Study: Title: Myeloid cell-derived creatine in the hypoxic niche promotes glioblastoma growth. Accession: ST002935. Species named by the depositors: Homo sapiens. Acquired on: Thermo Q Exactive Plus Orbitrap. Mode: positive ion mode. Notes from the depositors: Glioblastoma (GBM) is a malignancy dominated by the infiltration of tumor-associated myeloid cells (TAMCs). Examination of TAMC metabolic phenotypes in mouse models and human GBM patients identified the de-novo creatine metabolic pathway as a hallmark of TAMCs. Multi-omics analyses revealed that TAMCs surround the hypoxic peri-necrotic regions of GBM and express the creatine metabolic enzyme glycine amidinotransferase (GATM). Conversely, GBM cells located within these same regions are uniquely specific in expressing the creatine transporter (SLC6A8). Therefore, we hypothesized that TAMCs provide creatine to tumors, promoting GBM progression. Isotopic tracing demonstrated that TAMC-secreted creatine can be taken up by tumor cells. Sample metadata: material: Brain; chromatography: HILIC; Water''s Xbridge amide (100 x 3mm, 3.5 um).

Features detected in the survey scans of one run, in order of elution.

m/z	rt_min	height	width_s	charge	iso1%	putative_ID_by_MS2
148.060	10.77	2.1e7	6	-	-
254.983	10.77	1.9e7	33	1	5
128.953	10.77	1.8e7	27	-	-
292.959	10.77	1.3e7	21	-	-
172.980	10.77	8.4e6	39	-	-
336.985	10.77	6.8e6	25	-	-
106.046	10.77	4.1e6	46	-	-
538.969	10.77	3.8e6	19	-	-
268.998	10.81	3.4e8	27	1	6
64.016	10.81	1.5e8	15	1	2
146.019	10.81	8.2e7	41	1	5
433.004	10.81	7.7e7	21	1	11
515.007	10.81	4.0e7	21	1	14
597.010	10.81	2.3e7	21	-	-
228.022	10.81	1.4e7	33	-	-
226.988	10.81	1.3e7	27	-	-
374.962	10.81	7.2e6	21	-	-
843.017	10.81	4.0e6	19	1	24
500.992	10.81	3.0e6	21	-	-
270.977	10.81	3.0e6	27	-	-
165.013	10.81	2.8e6	37	-	-
620.971	10.81	2.5e6	19	-	-
351.001	10.84	1.3e8	23	1	9
679.012	10.84	1.2e7	21	1	18
761.015	10.84	6.1e6	19	1	25
238.045	10.84	5.4e6	14	-	-
260.027	10.84	4.6e6	15	-	-
216.063	10.84	3.9e6	15	-	-
342.030	10.84	2.9e6	14	-	-
104.992	10.87	2.1e8	41	1	2
418.989	10.87	4.2e6	21	-	-
516.986	10.87	2.9e6	21	-	-
182.115	10.87	2.6e6	17	-	-
64.016	10.90	1.4e8	14	-	-
90.977	10.90	4.2e6	41	-	-
706.023	10.90	3.6e6	14	1	22
598.014	10.90	3.6e6	19	1	30
456.965	10.90	2.9e6	19	-	-
105.042	10.94	8.3e7	44	-	-
296.009	10.94	3.5e7	15	1	9
378.012	10.94	1.9e7	15	-	-
460.015	10.94	1.3e7	14	1	14
542.019	10.94	9.7e6	14	1	14
624.020	10.94	6.0e6	14	1	17
487.026	10.94	3.0e6	14	-	-
192.024	10.97	7.3e7	17	1	6
214.006	10.97	4.9e7	15	1	6
383.041	10.97	6.0e6	12	-	-
233.051	10.97	4.5e6	17	1	9
405.023	10.97	4.3e6	14	-	-
274.027	10.97	2.9e6	15	-	-
255.033	10.97	2.6e6	15	-	-
253.998	10.97	2.6e6	19	-	-
281.993	11.00	1.0e7	8	-	-
260.012	11.00	7.0e6	10	-	-
361.059	11.00	6.9e6	12	1	11
130.050	11.00	6.8e6	14	1	10
369.025	11.00	4.9e6	10	-	-
363.996	11.00	4.3e6	8	-	-
148.060	11.03	1.2e8	10	1	5	glutamic acid, C5H9NO4 [M+H]+
160.133	11.03	7.2e7	10	1	9
199.991	11.03	1.0e7	10	-	-
347.043	11.03	7.6e6	8	-	-
178.993	11.03	3.1e6	10	-	-
178.009	11.06	5.9e7	15	1	4
104.107	11.06	2.1e7	15	1	6	C5H14NO [M]+
219.035	11.06	3.9e6	15	1	8
132.102	11.10	3.0e7	23	-	-	C6H14NO2+
333.028	11.10	1.1e7	15	1	7
355.010	11.10	5.4e6	12	1	8
193.983	11.10	4.9e6	21	1	5
120.065	11.10	3.1e6	17	-	-	C4H10NO3+
116.034	11.10	2.9e6	6	-	-
90.055	11.13	1.4e7	8	-	-
156.077	11.16	8.8e7	15	1	6	histidine, C6H9N3O2 [M+H]+
213.098	11.16	2.0e7	12	1	9
134.045	11.19	2.7e8	14	1	5	C4H8NO4+
132.077	11.19	8.5e6	12	1	5
88.039	11.19	6.6e6	10	-	-
272.124	11.19	4.4e6	14	1	12
175.071	11.19	4.0e6	14	1	9
132.102	11.23	3.2e7	64	-	-	C6H14NO2+
114.066	11.23	1.8e7	139	-	-
162.112	11.23	5.8e6	21	1	9
116.034	11.23	4.9e6	8	1	3
247.140	11.26	8.5e6	15	1	9
88.039	11.26	3.7e6	12	-	-
104.107	11.29	2.0e7	43	-	-	C5H14NO [M]+
104.992	11.35	6.3e6	16	-	-
83.060	11.39	8.9e6	29	-	-
275.160	11.39	6.2e6	17	1	10
64.016	11.45	1.8e7	31	-	-
83.060	11.45	8.7e6	19	-	-
260.053	11.48	5.4e6	14	1	6
401.060	11.48	5.3e6	14	1	10
348.070	11.55	3.6e6	16	1	11
81.045	11.58	2.9e6	63	-	-
64.016	11.71	6.3e6	12	-	-
346.161	11.74	2.7e6	14	1	17
245.113	11.78	4.1e6	14	1	11
79.990	11.78	3.4e6	53	-	-
241.129	11.87	3.0e6	14	1	12
227.114	11.91	8.1e6	12	1	10
83.060	11.94	9.0e6	21	-	-
262.103	12.10	2.6e6	18	1	11
335.073	12.23	1.2e7	14	1	10
219.134	12.23	3.8e6	18	1	9
205.082	12.30	1.0e7	14	1	7
150.058	12.39	6.0e6	33	-	-	Methionine, C5H11NO2S [M+H]+
90.055	12.43	1.2e7	41	-	-
76.039	12.43	2.9e6	57	1	2
120.065	12.59	5.7e6	70	-	-
90.055	12.69	1.0e7	33	-	-
83.060	12.82	8.0e6	27	-	-
81.045	12.82	2.6e6	217	-	-
241.031	12.98	4.3e6	16	1	6	Cystine, C6H12N2O4S2 [M+H]+
428.036	13.08	4.6e6	18	1	11
166.086	13.11	9.8e6	12	-	-	C9H11NO2 [M+H]+
150.058	13.11	5.8e6	20	-	-	Methionine, C5H11NO2S [M+H]+
120.065	13.15	4.9e6	152	-	-
275.160	13.15	3.0e6	14	1	12
83.060	13.41	7.3e6	29	-	-
291.130	13.47	1.6e7	12	1	10	Argininosuccinic acid, C10H18N4O6 [M+H]+
114.066	13.50	1.4e7	104	-	-
150.058	13.50	5.7e6	49	-	-	Methionine, C5H11NO2S [M+H]+
278.063	13.54	3.5e6	16	1	6
83.060	13.60	8.6e6	33	-	-
90.055	13.60	8.6e6	27	-	-
104.107	13.60	6.5e6	45	-	-
205.118	13.60	2.6e6	12	1	8
166.086	13.64	9.7e6	41	-	-	C9H11NO2 [M+H]+
79.990	13.86	2.6e6	18	1	3
203.150	13.96	3.3e7	22	1	8
254.150	14.06	7.9e6	18	1	11
427.095	14.09	7.2e6	12	1	15
90.055	14.19	7.7e6	59	-	-
118.086	14.19	6.7e6	18	-	-	C5H12NO2+
104.107	14.19	5.2e6	51	-	-
165.051	14.32	5.0e6	78	-	-
166.086	14.35	1.2e7	31	-	-	C9H11NO2 [M+H]+
150.058	14.35	6.6e6	27	1	8	Methionine, C5H11NO2S [M+H]+
279.155	14.35	6.0e6	24	1	10
189.135	14.35	4.7e6	16	1	8	Targinine, C7H16N4O2 [M+H]+
118.086	14.45	5.8e6	8	-	-
165.051	14.52	3.2e6	14	-	-
118.086	14.58	6.1e6	16	-	-	C5H12NO2+
613.158	14.71	6.6e6	12	1	25
184.073	14.71	2.6e6	53	-	-	C5H15NO4P+
132.102	14.84	2.0e7	33	-	-	C6H14NO2+
118.086	14.84	6.4e6	10	-	-	C5H12NO2+
150.058	14.88	5.6e6	138	-	-	Methionine, C5H11NO2S [M+H]+
83.060	14.97	8.3e6	78	-	-
175.119	15.01	1.0e9	21	1	7	Arginine, C6H14N4O2 [M+H]+
349.230	15.01	3.0e7	16	1	12	C12H29N8O4+
133.097	15.01	2.6e7	16	1	5
116.071	15.01	1.3e7	23	-	-	C5H10NO2+
118.086	15.01	7.1e6	54	-	-	C5H12NO2+
197.101	15.01	4.7e6	21	1	8
523.342	15.01	4.1e6	14	1	19
176.116	15.04	1.4e7	23	1	5
213.075	15.04	6.8e6	23	1	7
175.113	15.04	6.2e6	14	-	-
175.129	15.04	2.9e6	27	-	-
175.111	15.07	6.5e6	27	-	-
130.097	15.10	9.0e6	19	1	7
127.098	15.10	2.9e6	27	-	-
115.087	15.10	2.8e6	37	-	-
246.181	15.23	4.7e7	16	1	12	C11H24N3O3+
114.066	15.23	1.6e7	19	-	-
147.105	15.23	4.6e6	21	-	-
191.139	15.23	2.8e6	23	-	-
131.089	15.26	8.7e6	6	1	5
147.113	15.30	1.5e9	10	1	0
189.160	15.30	2.5e8	19	1	9	C9H21N2O2+
130.086	15.30	2.0e8	10	1	6	C6H12NO2+
148.116	15.30	9.7e7	10	1	2
129.102	15.33	1.1e7	25	1	6
147.106	15.33	1.1e7	10	-	-
147.119	15.33	9.9e6	21	-	-
147.121	15.33	3.6e6	21	-	-
148.110	15.36	1.1e7	19	1	8
147.107	15.36	8.7e6	19	-	-
161.128	15.36	7.9e6	17	1	11
293.218	15.36	4.2e6	19	1	19
84.081	15.39	9.2e6	17	1	8
147.103	15.39	2.7e6	15	-	-
357.249	15.52	4.2e7	17	1	18
166.086	15.52	9.7e6	62	-	-	C9H11NO2 [M+H]+
90.055	15.56	7.0e6	10	-	-
132.102	15.62	2.0e7	219	-	-	C6H14NO2+
148.116	15.65	2.6e7	10	-	-
114.066	15.65	1.5e7	211	-	-
79.990	15.68	2.6e6	50	-	-
90.055	15.75	6.6e6	10	-	-
84.081	15.75	4.8e6	29	-	-
90.055	15.85	6.2e6	25	-	-
118.086	15.88	5.7e6	108	-	-	C5H12NO2+
79.990	16.01	2.6e6	49	-	-
175.144	16.14	4.1e6	21	1	8
104.107	16.14	3.6e6	35	-	-
